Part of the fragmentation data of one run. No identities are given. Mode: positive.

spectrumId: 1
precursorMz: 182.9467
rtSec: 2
mz: [151.033,151.979,154.968,159.967,165.056,165.927,167.007,167.040,168.984,174.799,174.938,180.227]
intensity: [26,32,73,27,34,66,100,28,27,36,31,49]

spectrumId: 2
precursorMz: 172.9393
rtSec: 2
mz: [154.968,154.991,155.976,156.917,156.963,156.974,158.003,158.961]
intensity: [16,5,5,3,4,3,100,65]

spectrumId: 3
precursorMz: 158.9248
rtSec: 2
mz: [157.096]
intensity: [100]

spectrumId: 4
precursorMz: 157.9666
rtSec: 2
mz: [152.147,152.188,157.968]
intensity: [86,100,100]

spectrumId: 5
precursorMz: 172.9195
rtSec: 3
mz: [154.962,154.997,155.971,156.005,156.958,156.971,158.002,158.960,159.002]
intensity: [4,2,7,2,3,7,100,64,2]

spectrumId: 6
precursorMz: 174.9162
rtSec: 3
mz: [155.969,155.976,156.925,156.977,158.002,158.961,159.960]
intensity: [3,6,2,3,82,100,2]

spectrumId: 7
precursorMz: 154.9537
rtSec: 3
mz: [153.957,153.985,153.997,154.014,154.966,154.990,155.074,155.087,155.157]
intensity: [3,3,20,3,3,100,3,10,2]

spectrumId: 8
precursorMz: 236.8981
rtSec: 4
mz: [151.921,153.995,155.014,155.991,156.004,156.012,165.900,167.915,175.924,177.958,193.927,193.935,194.954,195.014,195.907,195.918,195.931,195.991,196.949,196.962,197.898,197.944,197.954,197.988,198.002,198.012,198.912,199.003,200.001,218.929,222.090,222.966]
intensity: [4,2,6,2,11,26,3,3,2,3,5,7,39,2,4,7,4,2,2,2,5,3,3,3,4,11,2,12,100,3,2,2]

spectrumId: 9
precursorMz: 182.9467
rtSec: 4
mz: [159.971,162.941,165.046,165.058,166.958,167.010,168.015,178.990,178.999]
intensity: [38,21,32,100,53,85,43,40,23]

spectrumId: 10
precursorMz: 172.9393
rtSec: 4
mz: [154.965,154.994,155.965,155.975,156.963,158.002,158.961]
intensity: [13,3,3,7,8,100,62]

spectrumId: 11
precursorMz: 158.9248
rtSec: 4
mz: [155.916]
intensity: [100]

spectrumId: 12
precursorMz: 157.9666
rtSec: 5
mz: [155.129]
intensity: [100]

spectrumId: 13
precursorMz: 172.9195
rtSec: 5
mz: [153.964,154.964,154.972,154.979,154.990,155.974,156.960,156.968,158.002,158.961]
intensity: [2,5,6,4,2,12,2,4,100,73]

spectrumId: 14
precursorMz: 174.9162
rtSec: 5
mz: [155.970,156.921,156.965,158.002,158.960,159.003,159.010]
intensity: [3,3,6,83,100,2,2]

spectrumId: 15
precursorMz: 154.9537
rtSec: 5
mz: [152.072]
intensity: [100]

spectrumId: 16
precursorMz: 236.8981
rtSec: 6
mz: [154.968,156.011,159.129,166.958,193.933,194.953,195.906,195.918,195.948,197.903,197.933,198.003,198.919,199.001,199.018,200.001,218.935,221.085]
intensity: [4,23,3,4,6,38,9,6,2,3,3,8,3,4,5,100,5,3]

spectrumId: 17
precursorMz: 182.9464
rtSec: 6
mz: [153.057,153.939,153.960,163.061,164.120,167.014,167.957,168.991,170.153]
intensity: [58,49,100,51,67,91,56,56,47]

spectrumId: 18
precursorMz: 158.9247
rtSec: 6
mz: [152.878,155.150,155.988]
intensity: [86,95,100]

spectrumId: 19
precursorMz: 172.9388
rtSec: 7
mz: [154.967,154.991,155.965,155.977,156.924,156.967,156.980,157.972,158.002,158.959,158.968,159.009]
intensity: [6,3,3,9,3,4,5,5,100,55,23,5]

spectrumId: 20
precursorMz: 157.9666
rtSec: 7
mz: [151.965,156.078]
intensity: [100,100]

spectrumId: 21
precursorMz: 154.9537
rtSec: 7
mz: [152.956]
intensity: [100]

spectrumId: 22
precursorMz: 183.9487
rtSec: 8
mz: [160.843,165.924,166.058,166.958,167.013,167.020,168.053,168.978,170.911,173.098,173.886,176.128,178.841,179.991]
intensity: [18,37,34,100,52,29,34,54,22,22,30,27,27,21]

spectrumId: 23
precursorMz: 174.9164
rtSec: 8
mz: [155.965,155.975,156.964,156.972,157.103,158.003,158.961,159.008,159.970]
intensity: [5,8,7,9,3,87,100,5,3]

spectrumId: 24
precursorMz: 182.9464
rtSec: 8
mz: [154.985,159.969,163.996,165.039,165.104,166.935,166.960,166.978,166.990,167.008,168.016,168.051]
intensity: [21,77,19,36,32,20,100,22,52,22,27,19]

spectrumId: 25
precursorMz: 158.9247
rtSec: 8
mz: [151.972]
intensity: [100]

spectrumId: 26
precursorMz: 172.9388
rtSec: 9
mz: [154.964,154.978,154.996,155.969,155.976,156.973,157.972,158.002,158.961,159.001,170.109]
intensity: [3,3,3,4,6,4,2,100,74,5,2]

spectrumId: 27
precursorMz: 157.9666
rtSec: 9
mz: [155.139,155.944]
intensity: [100,73]

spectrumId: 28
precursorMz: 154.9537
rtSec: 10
mz: [153.956,153.965,153.979,153.999,154.012,154.037,154.060,154.082,154.120,154.988,155.030,155.043,155.087,155.096,155.123]
intensity: [8,4,3,34,7,4,3,4,3,100,5,7,7,3,3]

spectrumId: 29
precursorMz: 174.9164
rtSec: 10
mz: [155.978,156.968,157.970,158.002,158.960,159.006,159.960,159.969,160.968]
intensity: [6,5,3,100,100,3,6,4,2]

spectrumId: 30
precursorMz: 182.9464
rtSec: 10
mz: [164.094,164.993,165.049,165.060,165.122,165.981,166.039,167.009,167.019,168.957,176.949,178.996]
intensity: [16,21,17,100,16,31,20,16,39,19,17,18]

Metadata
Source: Zostera marina
Method: UPLC-QTOF DDA MS/MS, 1 uL injection
Material: leaf
Extract: surface-free whole leaf, methanol ASE
Dataset: Zostera 171106 CDWpeak 150-1200mz
